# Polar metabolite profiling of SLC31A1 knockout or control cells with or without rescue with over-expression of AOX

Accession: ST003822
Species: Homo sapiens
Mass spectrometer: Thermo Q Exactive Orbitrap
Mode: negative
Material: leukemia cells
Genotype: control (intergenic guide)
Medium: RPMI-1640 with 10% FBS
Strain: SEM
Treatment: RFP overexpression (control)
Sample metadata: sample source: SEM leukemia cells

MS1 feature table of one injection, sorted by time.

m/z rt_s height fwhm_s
362.006 619 5.5e5 9
394.032 619 2.2e5 15
376.021 619 1.9e5 13
463.074 619 1.8e5 15
527.069 619 1.3e5 14
355.016 619 1.3e5 9
387.042 619 1.2e5 12
129.039 619 1.1e5 26
161.036 619 9.7e4 9
365.017 619 9.6e4 15
366.069 619 7.3e4 35
229.012 619 7.0e4 5
174.041 619 6.6e4 6
197.977 621 2.0e5 33
187.025 621 1.9e5 23
322.045 621 1.5e5 9
350.037 621 1.1e5 8
154.995 621 7.6e4 8
197.914 621 7.4e4 6
295.068 622 6.1e5 20
319.012 622 5.3e5 9
318.016 622 1.7e5 9
462.061 622 1.6e5 14
153.991 622 1.5e5 18
259.023 622 1.4e5 12
178.008 622 1.2e5 15
350.026 622 1.1e5 15
329.052 622 9.7e4 16
275.022 622 9.1e4 6
382.551 622 8.3e4 14
271.046 622 8.0e4 23
230.986 622 7.5e4 5
150.002 622 7.5e4 21
261.949 623 7.2e5 19
305.033 623 6.7e4 9
361.023 624 7.6e5 3
367.053 624 7.1e5 11
391.033 624 6.4e5 3
257.982 624 4.7e5 6
78.959 624 4.2e5 6
381.049 624 4.1e5 5
309.047 624 3.5e5 8
175.017 624 2.8e5 9
175.033 624 2.6e5 20
321.028 624 1.7e5 20
360.026 624 1.6e5 9
353.037 624 1.5e5 3
317.033 624 1.5e5 6
351.057 624 1.3e5 4
408.087 624 1.2e5 29
393.048 624 1.2e5 6
133.019 624 1.1e5 9
333.028 624 1.0e5 8
304.061 624 8.7e4 6
337.090 624 7.9e4 21
185.082 624 7.6e4 6
375.038 624 7.4e4 6
261.109 624 7.2e4 9
154.995 624 7.0e4 11
114.056 624 7.0e4 6
480.982 624 7.0e4 17
337.059 624 6.8e4 5
333.060 625 3.2e5 12
461.058 625 7.1e5 12
273.073 625 4.5e5 14
71.014 625 3.5e5 8
175.018 625 1.7e5 12
135.945 625 1.3e5 42
138.986 625 1.2e5 11
153.020 625 1.1e5 26
356.063 625 9.6e4 9
195.030 625 8.8e4 8
166.044 625 6.8e4 11
243.062 626 1.5e5 13
345.059 627 4.1e5 14
257.031 627 1.6e5 14
175.019 627 1.4e5 6
390.037 627 1.3e5 9
421.063 627 1.2e5 24
279.073 627 9.0e4 17
197.912 627 7.5e4 11
368.056 627 7.1e4 21
507.044 628 1.6e5 8
465.090 628 1.1e5 15
349.023 628 1.0e6 14
303.036 628 7.3e5 14
275.041 628 6.2e5 17
380.065 628 5.3e5 26
425.094 628 3.6e5 41
348.026 628 2.9e5 13
263.041 628 2.5e5 17
239.078 628 1.5e5 12
481.065 628 1.4e5 14
365.054 628 1.2e5 9
389.074 628 1.2e5 22
156.001 628 1.1e5 33
221.060 628 1.0e5 12
225.062 628 8.4e4 6
426.043 628 8.4e4 6
153.946 628 7.5e4 11
529.069 628 6.9e4 11
109.029 628 6.6e4 8
185.155 628 6.5e4 6
323.063 630 9.3e5 29
161.046 630 8.5e5 12
537.054 630 2.6e5 9
521.116 630 2.2e5 12
365.073 630 2.1e5 24
579.103 630 1.8e5 11
379.069 630 1.4e5 23
213.041 630 1.3e5 14
109.041 630 1.1e5 75
88.988 631 1.0e6 29
257.982 631 8.0e5 3
392.016 631 7.9e5 9
306.986 631 7.3e5 5
168.991 631 3.7e5 11
222.062 631 1.7e5 6
135.070 631 1.4e5 6
290.100 631 1.3e5 19
386.016 631 1.3e5 7
146.025 631 1.2e5 17
221.030 631 1.1e5 16
259.985 631 1.1e5 5
159.030 631 1.1e5 29
602.989 631 1.1e5 8
539.070 631 9.6e4 15
118.030 631 9.5e4 12
215.033 631 8.5e4 11
328.938 631 7.7e4 11
272.041 631 7.1e4 6
565.105 631 6.8e4 6
599.111 631 6.8e4 23
135.023 633 5.5e5 14
279.036 633 2.2e5 25
286.920 633 1.5e5 26
326.974 633 1.5e5 15
338.074 633 1.2e5 11
277.037 633 9.3e4 3
534.996 633 8.9e4 5
426.098 633 7.7e4 35
392.036 633 7.2e4 4
101.061 633 6.9e4 8
598.105 633 6.8e4 14
493.064 634 1.2e5 15
237.025 634 7.4e4 13
228.997 634 5.0e5 44
247.046 634 4.9e5 15
135.021 634 3.0e5 17
149.009 634 1.7e5 17
135.013 634 1.5e5 6
212.003 634 1.4e5 42
154.048 634 8.3e4 8
239.004 634 7.9e4 8
266.089 634 7.6e4 9
263.944 634 7.5e4 19
169.087 634 7.2e4 12
416.041 636 4.1e5 18
207.004 636 3.1e5 12
531.084 636 1.4e5 11
449.075 636 1.1e5 5
439.074 636 7.4e4 17
485.079 636 7.4e4 5
123.056 636 7.2e4 6
135.025 637 1.4e6 9
135.034 637 1.2e6 11
71.014 637 4.0e5 14
207.023 637 3.0e5 15
332.063 637 2.8e5 14
459.001 637 2.4e5 17
171.139 637 2.3e5 73
134.986 637 2.3e5 5
534.969 637 2.3e5 12
452.993 637 1.7e5 15
100.012 637 7.1e4 6
476.074 637 6.7e4 9
537.108 637 6.5e4 11
467.085 639 1.9e5 21
217.036 639 1.4e6 15
261.025 639 7.0e5 12
307.048 639 4.9e5 18
157.012 639 4.6e5 18
72.993 639 3.8e5 23
365.085 639 3.7e5 26
438.983 639 3.0e5 11
195.051 639 2.0e5 20
571.092 639 1.7e5 17
89.006 639 1.3e5 14
422.786 639 1.0e5 18
246.023 639 9.5e4 8
230.000 639 8.2e4 6
411.105 639 6.6e4 3
456.993 640 9.0e5 18
647.008 640 1.4e5 9
74.001 640 1.5e5 9
206.934 640 1.3e5 6
121.041 640 1.3e5 45
343.032 640 7.6e4 18
231.015 640 6.6e4 8
88.988 642 1.3e6 6
273.025 642 3.2e5 22
135.039 642 2.6e5 11
135.013 642 2.2e5 6
457.996 642 2.0e5 17
135.056 642 1.7e5 46
306.052 642 1.5e5 15
289.033 642 1.1e5 15
497.057 642 9.3e4 15
593.074 642 8.4e4 27
282.522 642 8.3e4 8
241.036 642 7.3e4 6
135.007 642 7.2e4 8
263.476 643 3.5e5 19
171.103 643 1.9e5 378
129.056 643 1.8e5 286
310.989 643 1.3e5 15
527.069 643 1.2e5 26
165.067 643 1.1e5 24
423.255 643 9.9e4 19
445.063 643 9.8e4 13
118.030 643 9.5e4 8
189.021 643 8.2e4 20
288.918 643 8.1e4 20
208.047 643 7.7e4 9
244.971 643 6.5e4 11
573.106 645 8.0e4 23
117.019 645 1.0e6 17
311.062 645 9.4e5 17
351.038 645 8.5e5 35
378.037 645 6.7e5 25
279.053 645 4.3e5 20
134.989 645 4.3e5 17
423.053 645 3.9e5 23
422.993 645 3.8e5 23
527.958 645 3.5e5 20
164.057 645 2.9e5 17
507.994 645 1.7e5 11
153.019 645 1.5e5 21
317.052 645 1.4e5 18
439.091 645 1.3e5 7
105.758 645 1.2e5 21
161.036 645 1.1e5 53
128.007 645 1.0e5 8
422.796 645 9.0e4 16
139.004 645 8.6e4 6
308.051 645 7.5e4 5
109.029 645 6.9e4 8
366.088 645 6.9e4 17
101.004 645 6.8e4 8
362.042 646 3.2e5 22
282.021 646 2.6e5 9
176.020 646 2.0e5 11
201.041 646 1.2e5 9
221.031 646 1.2e5 8
242.177 646 9.0e4 5
125.995 646 7.8e4 24
625.110 646 7.5e4 27
127.040 646 7.4e4 26
363.038 648 1.3e6 20
135.025 648 7.4e5 15
506.992 648 4.7e5 14
78.959 648 3.3e5 17
291.036 648 2.3e5 25
197.977 648 2.1e5 21
104.035 648 1.4e5 14
229.036 648 1.2e5 15
251.041 648 9.1e4 14
134.018 648 8.9e4 9
177.041 648 8.3e4 29
353.009 648 7.6e4 14
619.007 648 6.6e4 8
317.016 649 2.0e5 11
633.002 649 1.0e5 20
135.073 649 3.8e5 6
364.072 649 3.1e5 21
323.029 649 2.2e5 12
350.042 649 2.1e5 35
153.031 649 1.4e5 67
261.073 649 1.0e5 8
166.055 649 9.7e4 6
611.021 649 9.1e4 11
76.012 649 8.7e4 17
374.074 649 8.1e4 6
246.023 649 8.0e4 9
233.155 649 7.4e4 3
84.009 649 7.4e4 8
185.009 649 6.8e4 9
281.052 651 3.0e5 56
249.026 651 1.3e5 14
152.036 651 9.1e4 12
206.936 651 8.0e4 8
234.062 651 6.9e4 15
257.982 652 8.0e5 3
306.986 652 7.1e5 3
391.034 652 5.8e5 3
381.049 652 2.6e5 6
602.989 652 2.1e5 3
390.037 652 1.6e5 3
503.056 652 1.5e5 6
259.986 652 1.3e5 5
87.009 653 7.7e5 12
135.035 653 6.5e5 18
112.988 653 6.3e5 67
461.058 653 5.4e5 16
291.084 653 4.5e5 32
108.004 653 3.2e5 110
71.014 653 2.5e5 29
254.991 653 1.5e5 9
112.004 653 1.2e5 20
347.062 653 1.1e5 22
352.042 653 1.0e5 29
153.946 653 6.9e4 26
123.056 653 6.6e4 20
336.077 654 8.7e4 11
309.047 654 7.5e5 20
157.087 654 1.7e5 40
329.052 654 1.2e5 14
289.116 654 1.1e5 8
138.002 654 1.0e5 43
539.126 654 8.5e4 31
86.025 654 8.1e4 38
159.067 654 7.3e4 14
165.029 654 7.3e4 11
127.999 654 7.2e4 6
359.990 654 6.9e4 14
362.051 655 3.3e5 13
417.068 655 1.2e5 21
275.041 656 5.1e5 17
257.982 656 4.8e5 3
241.012 656 3.1e5 10
175.017 656 1.5e5 6
132.030 656 1.2e5 14
169.014 656 1.0e5 12
179.020 656 9.6e4 11
265.020 656 9.2e4 5
229.977 656 7.0e4 12
543.095 657 1.1e5 14
268.039 657 9.5e4 9
172.958 657 8.9e4 40
201.052 657 8.8e4 8
338.967 657 8.3e4 17
166.055 657 7.1e4 28
299.041 658 2.1e5 12
111.020 659 1.6e5 214
319.045 659 1.2e5 10
200.998 659 1.1e5 49
171.067 659 9.1e4 23
112.012 659 8.9e4 29
142.015 659 8.6e4 40
129.092 659 8.6e4 29
128.007 659 6.8e4 8
263.041 660 2.5e5 28
451.073 660 7.4e5 15
135.073 660 2.0e5 6
357.047 660 1.6e5 14
227.202 660 1.3e5 6
391.053 660 7.0e4 8
479.105 661 1.6e5 38
201.041 662 1.0e5 20
519.100 662 8.6e4 17
201.004 662 8.5e4 9
187.025 662 7.9e4 6
435.115 662 6.7e4 25
445.062 662 6.7e4 5
117.019 663 7.0e5 6
433.063 663 1.8e5 22
199.171 663 1.7e5 383
145.051 663 1.6e5 38
452.077 663 1.4e5 15
313.021 663 7.1e4 11
367.052 664 1.6e5 32
557.082 664 1.5e5 13
237.025 664 9.9e4 22
99.009 665 8.8e5 51
135.024 665 4.2e5 5
505.084 665 2.1e5 36
118.994 665 1.1e5 8
84.009 665 1.1e5 18
368.978 665 1.1e5 10
319.067 665 9.5e4 20
303.084 666 3.9e5 10
135.035 666 4.0e5 17
184.986 666 1.6e5 17
285.073 666 1.3e5 12
127.999 666 1.2e5 55
206.031 666 1.0e5 23
135.045 666 8.5e4 14
161.026 666 8.1e4 24
246.991 668 3.7e5 7
197.978 668 2.6e5 14
239.004 668 1.1e5 24
119.035 668 8.9e4 29
262.026 668 7.6e4 12
334.011 669 1.0e6 12
291.017 669 3.3e5 5
263.022 669 2.6e5 12
365.018 669 1.1e5 12
245.994 669 7.9e4 6
149.009 669 7.6e5 14
343.031 669 3.4e5 20
